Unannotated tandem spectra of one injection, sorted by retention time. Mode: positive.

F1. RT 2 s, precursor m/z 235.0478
235.0481 999
221.0285 40
220.0247 666
205.0012 212
203.0938 91
202.0682 108
189.9907 72
174.0911 50
171.1040 253

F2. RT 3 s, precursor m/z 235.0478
235.0482 999
221.0282 37
220.0248 621
205.0013 200
203.0938 106
202.0684 87
189.9905 77
174.0912 41
171.1041 186

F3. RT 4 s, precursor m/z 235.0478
235.0482 999
221.0293 45
220.0248 667
205.0014 252
203.0941 113
202.0685 109
189.9902 74
174.0916 43
171.1040 279

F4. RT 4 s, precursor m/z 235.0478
235.0482 999
221.0285 41
220.0248 620
205.0013 235
203.0938 98
202.0684 86
189.9904 82
174.0908 45
171.1042 235

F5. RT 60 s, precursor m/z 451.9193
345.0055 55
344.0467 252
344.0023 999
328.9788 260
326.0359 198
325.9917 542
310.9677 154

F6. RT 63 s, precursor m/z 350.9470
243.0310 45
225.0199 930
207.0538 999
189.0433 899
163.0275 119
145.0172 64

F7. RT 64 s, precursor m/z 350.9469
243.0308 51
225.0199 999
207.0539 981
189.0433 960
163.0278 107
145.0172 71

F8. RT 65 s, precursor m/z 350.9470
243.0306 47
225.0199 940
207.0538 999
189.0433 977
163.0275 109
145.0170 69

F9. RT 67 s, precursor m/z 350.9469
243.0302 41
225.0200 950
207.0539 908
189.0433 999
163.0276 101
145.0172 74

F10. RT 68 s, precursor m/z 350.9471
243.0300 45
225.0199 956
207.0539 943
189.0433 999
163.0276 113
145.0173 68

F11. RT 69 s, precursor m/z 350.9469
225.0198 933
207.0538 925
189.0432 999
163.0277 99
145.0170 77

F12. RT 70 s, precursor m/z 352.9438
227.0169 311
226.0237 41
225.0199 643
208.0573 50
207.0539 930
190.0464 57
189.0433 999
163.0276 105
145.0171 73

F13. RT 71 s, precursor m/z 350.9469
243.0312 50
225.0199 999
207.0538 904
189.0433 925
163.0275 91
145.0173 86

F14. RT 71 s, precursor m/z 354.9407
227.0168 597
226.0233 64
225.0198 322
211.0466 71
208.0574 118
207.0539 977
190.0470 101
189.0433 999
163.0278 123
145.0172 72

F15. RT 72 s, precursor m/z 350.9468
243.0305 59
225.0199 990
207.0539 913
189.0433 999
163.0280 89
145.0170 93

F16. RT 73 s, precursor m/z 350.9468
225.0199 955
207.0539 943
189.0433 999
163.0276 95
145.0171 71

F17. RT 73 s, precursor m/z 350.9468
243.0308 41
225.0200 855
207.0539 895
189.0434 999
163.0276 110
145.0172 82

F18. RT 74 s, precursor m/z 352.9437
227.0169 283
226.0237 44
225.0199 625
207.0539 891
190.0469 63
189.0433 999
163.0276 95
145.0172 76

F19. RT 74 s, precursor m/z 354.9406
229.0126 76
227.0168 545
225.0199 312
208.0574 114
207.0539 906
193.0362 80
190.0464 122
189.0433 999
163.0276 102
145.0171 71

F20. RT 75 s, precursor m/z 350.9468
243.0304 42
225.0200 969
207.0539 906
189.0434 999
163.0277 106
145.0171 80

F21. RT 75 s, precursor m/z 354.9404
229.0124 79
227.0170 628
226.0233 72
225.0202 338
208.0574 121
207.0540 959
190.0468 118
189.0434 999
163.0279 111
145.0173 62

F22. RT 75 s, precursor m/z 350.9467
243.0309 42
225.0199 951
207.0539 919
189.0433 999
163.0276 102
145.0171 63

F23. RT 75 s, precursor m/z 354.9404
229.0127 61
227.0168 624
226.0231 61
225.0199 334
208.0572 118
207.0539 974
190.0468 115
189.0433 999
163.0276 103
145.0174 81

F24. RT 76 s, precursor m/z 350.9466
225.0198 950
207.0538 945
189.0433 999
163.0277 99
145.0171 81

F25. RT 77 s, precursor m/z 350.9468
243.0301 45
225.0199 962
207.0539 832
189.0433 999
163.0277 106
145.0169 77

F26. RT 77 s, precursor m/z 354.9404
227.0169 602
225.0200 313
211.0463 68
208.0573 116
207.0538 919
193.0361 77
190.0469 132
189.0433 999
163.0277 106
145.0171 90

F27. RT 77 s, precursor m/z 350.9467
243.0302 42
225.0198 986
207.0538 979
189.0432 999
163.0278 103
145.0170 90

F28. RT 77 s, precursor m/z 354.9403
227.0169 643
226.0236 66
225.0199 332
211.0465 63
208.0570 113
207.0538 947
190.0469 112
189.0433 999
163.0276 102
145.0171 73

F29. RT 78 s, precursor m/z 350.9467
243.0304 40
225.0199 999
207.0539 904
189.0433 994
163.0278 103
145.0172 76

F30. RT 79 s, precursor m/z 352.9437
227.0168 302
225.0199 641
208.0573 59
207.0538 927
190.0467 70
189.0433 999
163.0276 91
145.0176 72

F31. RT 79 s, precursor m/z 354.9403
227.0168 593
225.0199 333
211.0459 64
208.0574 110
207.0539 910
193.0357 63
190.0467 115
189.0433 999
163.0278 105
145.0172 78

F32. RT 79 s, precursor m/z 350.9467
243.0306 51
225.0200 978
207.0539 944
189.0434 999
163.0277 110
145.0172 77

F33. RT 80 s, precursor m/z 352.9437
227.0168 307
226.0237 49
225.0199 639
208.0580 57
207.0539 951
190.0464 63
189.0433 999
163.0276 103
145.0171 84

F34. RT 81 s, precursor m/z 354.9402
227.0169 646
226.0228 69
225.0200 368
211.0469 82
208.0574 125
207.0539 965
190.0468 125
189.0433 999
163.0277 113
145.0172 87

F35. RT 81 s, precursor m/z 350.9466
226.0232 46
225.0199 986
208.0573 41
207.0539 881
189.0433 999
163.0277 103
145.0172 67

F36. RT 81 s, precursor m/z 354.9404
227.0170 589
225.0199 308
211.0464 71
208.0573 116
207.0539 970
193.0367 68
190.0469 117
189.0434 999
163.0277 102
145.0171 70

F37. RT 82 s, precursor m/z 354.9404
229.0120 66
227.0169 616
225.0201 331
211.0468 76
208.0572 123
207.0539 942
190.0466 122
189.0433 999
163.0278 104
145.0170 72

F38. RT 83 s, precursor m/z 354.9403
227.0168 599
226.0230 72
225.0199 340
208.0572 103
207.0539 986
193.0363 70
190.0467 141
189.0433 999
163.0278 127
145.0171 89

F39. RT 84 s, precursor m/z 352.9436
227.0169 300
226.0222 40
225.0199 694
208.0573 69
207.0539 986
190.0467 70
189.0433 999
163.0278 109
145.0171 87

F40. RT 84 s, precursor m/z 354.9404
229.0119 72
227.0168 666
226.0232 78
225.0199 355
208.0574 109
207.0539 949
190.0468 133
189.0433 999
163.0277 97
145.0171 81

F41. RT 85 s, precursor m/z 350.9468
243.0302 46
225.0200 924
207.0539 884
189.0433 999
163.0275 101
145.0172 87

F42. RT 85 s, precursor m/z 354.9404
227.0169 573
225.0200 311
211.0469 62
208.0574 111
207.0539 857
193.0359 73
190.0468 130
189.0434 999
163.0277 109
145.0172 71

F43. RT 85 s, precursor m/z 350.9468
243.0320 40
225.0200 999
207.0539 934
189.0433 984
163.0276 82
145.0170 62

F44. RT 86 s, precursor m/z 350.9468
225.0198 867
207.0539 846
189.0433 999
163.0277 97
145.0170 86

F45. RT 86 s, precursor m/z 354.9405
229.0123 62
227.0168 635
226.0233 67
225.0200 340
208.0570 129
207.0538 928
190.0469 125
189.0433 999
163.0278 104
145.0174 77

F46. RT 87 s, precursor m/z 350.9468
225.0199 961
207.0539 926
189.0433 999
163.0277 109
145.0172 81

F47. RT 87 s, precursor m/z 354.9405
227.0169 617
226.0236 73
225.0199 353
208.0573 126
207.0539 925
193.0362 78
190.0468 146
189.0433 999
163.0278 116
145.0171 83

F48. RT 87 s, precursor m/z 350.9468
225.0199 979
207.0539 894
189.0433 999
163.0277 95
145.0171 92

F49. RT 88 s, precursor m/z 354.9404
229.0129 63
227.0169 573
225.0198 292
208.0575 106
207.0539 875
193.0362 71
190.0466 129
189.0433 999
163.0276 128
145.0172 82

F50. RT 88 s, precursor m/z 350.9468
225.0199 955
207.0538 974
189.0433 999
163.0276 103
145.0172 69

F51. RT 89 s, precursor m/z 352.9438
227.0168 320
226.0229 55
225.0200 619
208.0573 64
207.0539 860
190.0469 58
189.0433 999
163.0276 81
145.0172 71

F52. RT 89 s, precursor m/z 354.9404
227.0169 591
226.0239 62
225.0201 329
211.0471 67
208.0574 111
207.0539 902
190.0468 113
189.0434 999
163.0277 93
145.0171 77

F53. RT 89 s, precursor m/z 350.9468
225.0199 999
207.0539 926
189.0433 980
163.0276 106
145.0172 82

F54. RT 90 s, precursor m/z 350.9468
225.0199 928
207.0539 926
189.0434 999
163.0274 92
145.0171 85

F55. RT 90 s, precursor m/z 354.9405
229.0126 79
227.0168 626
225.0201 340
211.0470 63
208.0576 112
207.0539 895
190.0467 114
189.0433 999
163.0277 114
145.0171 88

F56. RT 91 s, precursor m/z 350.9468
225.0199 912
207.0539 855
189.0433 999
163.0277 96
145.0172 78

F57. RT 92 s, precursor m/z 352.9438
227.0170 296
226.0234 62
225.0200 648
208.0579 57
207.0540 901
190.0470 75
189.0434 999
163.0275 101
145.0173 73

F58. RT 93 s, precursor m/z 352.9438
227.0169 310
226.0232 49
225.0199 625
208.0569 66
207.0539 900
190.0468 59
189.0433 999
163.0277 93
145.0171 74

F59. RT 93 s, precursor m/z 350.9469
225.0199 838
207.0539 833
190.0463 43
189.0433 999
163.0282 78
145.0171 71

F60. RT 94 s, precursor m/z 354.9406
227.0170 619
226.0230 65
225.0196 306
211.0463 77
208.0573 101
207.0539 975
190.0466 106
189.0433 999
163.0275 115
145.0169 84

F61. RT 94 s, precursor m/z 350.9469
225.0199 948
207.0539 881
189.0433 999
163.0277 109
145.0170 82

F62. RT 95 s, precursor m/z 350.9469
225.0200 972
207.0539 916
189.0434 999
163.0277 101
145.0171 83

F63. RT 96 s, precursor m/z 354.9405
227.0169 600
226.0226 68
225.0201 313
208.0575 86
207.0539 903
193.0365 66
190.0466 131
189.0433 999
163.0275 129
145.0172 68

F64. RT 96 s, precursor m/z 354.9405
229.0119 68
227.0170 637
225.0200 336
211.0469 68
208.0573 121
207.0540 916
190.0468 123
189.0434 999
163.0278 117
145.0171 78

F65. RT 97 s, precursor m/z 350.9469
243.0310 44
226.0228 42
225.0200 955
207.0539 925
189.0433 999
163.0277 96
145.0173 78

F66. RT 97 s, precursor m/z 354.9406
227.0168 686
226.0237 71
225.0199 337
208.0576 122
207.0539 999
193.0364 92
190.0467 120
189.0434 997
163.0279 118
145.0169 87

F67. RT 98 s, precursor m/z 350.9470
225.0199 942
207.0539 927
189.0433 999
163.0277 93
145.0170 71

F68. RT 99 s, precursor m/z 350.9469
226.0236 41
225.0199 974
207.0539 974
189.0433 999
163.0276 107
145.0173 82

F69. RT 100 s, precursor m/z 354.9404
229.0126 79
227.0169 606
225.0199 369
211.0466 75
208.0572 106
207.0539 967
190.0468 114
189.0433 999
163.0275 112
145.0169 84

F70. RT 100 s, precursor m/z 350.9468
225.0199 983
207.0539 932
189.0433 999
163.0276 105
145.0171 67

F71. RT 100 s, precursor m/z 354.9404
229.0126 72
227.0168 597
225.0200 308
208.0572 100
207.0538 863
193.0367 64
190.0470 119
189.0433 999
163.0277 104
145.0173 91

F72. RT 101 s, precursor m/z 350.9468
225.0199 976
207.0538 835
189.0433 999
163.0278 96
145.0172 90

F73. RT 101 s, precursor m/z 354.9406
229.0113 66
227.0169 598
225.0200 328
208.0574 124
207.0539 879
193.0364 73
190.0467 132
189.0433 999
163.0275 103
145.0174 86

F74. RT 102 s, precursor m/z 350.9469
225.0199 944
207.0539 910
189.0433 999
163.0276 100
145.0171 74

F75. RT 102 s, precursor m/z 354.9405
227.0169 606
226.0230 65
225.0199 361
211.0469 64
208.0571 118
207.0539 930
190.0466 149
189.0433 999
163.0277 111
145.0169 90

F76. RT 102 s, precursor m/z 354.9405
229.0124 57
227.0169 597
225.0200 347
208.0573 128
207.0539 840
193.0360 75
190.0468 125
189.0433 999
163.0275 103
145.0171 92

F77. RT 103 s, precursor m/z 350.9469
225.0199 999
207.0539 999
189.0434 997
163.0277 102
145.0173 79

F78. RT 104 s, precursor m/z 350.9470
243.0306 45
225.0200 926
207.0539 901
189.0434 999
163.0275 94
145.0173 74

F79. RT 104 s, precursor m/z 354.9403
227.0169 638
225.0198 363
211.0467 78
208.0570 123
207.0538 983
193.0373 60
190.0469 143
189.0433 999
163.0280 126
145.0167 86

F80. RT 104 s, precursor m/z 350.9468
243.0302 47
225.0199 939
207.0539 842
189.0433 999
163.0278 108
145.0172 76

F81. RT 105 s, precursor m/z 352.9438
227.0169 310
226.0230 53
225.0200 643
208.0576 55
207.0538 967
190.0470 59
189.0433 999
163.0276 102
145.0171 78

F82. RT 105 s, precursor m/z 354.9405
229.0119 61
227.0169 604
226.0231 65
225.0200 317
208.0572 116
207.0538 890
190.0467 113
189.0433 999
163.0276 103
145.0170 85

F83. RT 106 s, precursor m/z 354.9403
229.0132 61
227.0170 552
226.0229 64
225.0199 333
208.0573 89
207.0539 913
190.0468 121
189.0433 999
163.0276 112
145.0173 76

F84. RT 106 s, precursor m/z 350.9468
243.0298 41
225.0199 947
207.0539 928
189.0433 999
163.0278 107
145.0171 80

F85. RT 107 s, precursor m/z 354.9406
227.0169 648
225.0200 371
211.0469 64
208.0575 122
207.0538 914
193.0361 79
190.0469 139
189.0433 999
163.0276 120
145.0171 74

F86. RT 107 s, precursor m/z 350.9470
243.0298 41
225.0199 936
207.0539 879
189.0434 999
163.0277 97
145.0172 75

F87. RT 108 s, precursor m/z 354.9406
229.0130 78
227.0170 601
226.0236 68
225.0199 334
208.0575 118
207.0539 891
190.0471 108
189.0433 999
163.0277 100
145.0169 85

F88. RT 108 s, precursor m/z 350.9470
226.0233 47
225.0199 934
207.0539 881
189.0433 999
163.0278 103
145.0172 70

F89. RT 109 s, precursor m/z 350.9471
225.0200 934
207.0539 882
189.0433 999
163.0276 109
145.0170 74

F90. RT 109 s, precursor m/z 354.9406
227.0169 552
225.0198 315
211.0466 66
208.0573 98
207.0539 887
193.0362 63
190.0468 93
189.0433 999
163.0276 106
145.0172 86

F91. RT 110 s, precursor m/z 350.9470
225.0200 999
207.0539 898
189.0434 979
163.0275 110
145.0170 87

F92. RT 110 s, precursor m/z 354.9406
228.0197 64
227.0169 604
225.0200 333
208.0572 126
207.0539 905
193.0366 69
190.0467 119
189.0434 999
163.0276 112
145.0173 81

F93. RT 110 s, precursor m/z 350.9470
225.0200 969
207.0540 934
190.0464 42
189.0434 999
163.0276 80
145.0171 82

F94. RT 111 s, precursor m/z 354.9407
229.0133 76
227.0169 618
225.0200 335
208.0571 121
207.0539 918
193.0358 70
190.0464 116
189.0433 999
163.0277 111
145.0174 68

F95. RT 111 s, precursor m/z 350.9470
225.0199 924
207.0539 912
189.0434 999
163.0276 85
145.0172 74

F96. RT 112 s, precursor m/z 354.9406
229.0119 58
227.0170 639
225.0200 342
211.0466 71
208.0576 128
207.0539 989
190.0463 137
189.0433 999
163.0277 107
145.0172 83

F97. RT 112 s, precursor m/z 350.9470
225.0199 957
207.0539 905
189.0433 999
163.0277 96
145.0171 66

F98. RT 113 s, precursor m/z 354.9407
229.0125 80
227.0170 583
225.0199 350
211.0473 75
208.0574 120
207.0539 979
190.0466 104
189.0434 999
163.0277 128
145.0172 76

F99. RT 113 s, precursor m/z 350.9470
225.0200 936
207.0539 877
189.0434 999
163.0278 95
145.0173 62

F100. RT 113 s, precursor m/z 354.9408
227.0168 619
226.0235 71
225.0199 329
208.0574 120
207.0539 923
193.0364 78
190.0467 122
189.0433 999
163.0276 107
145.0172 85

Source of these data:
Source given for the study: environmental samples
Study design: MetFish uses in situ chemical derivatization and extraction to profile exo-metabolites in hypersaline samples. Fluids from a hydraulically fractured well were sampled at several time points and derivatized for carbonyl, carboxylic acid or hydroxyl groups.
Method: carbonyl derivatization
Dataset: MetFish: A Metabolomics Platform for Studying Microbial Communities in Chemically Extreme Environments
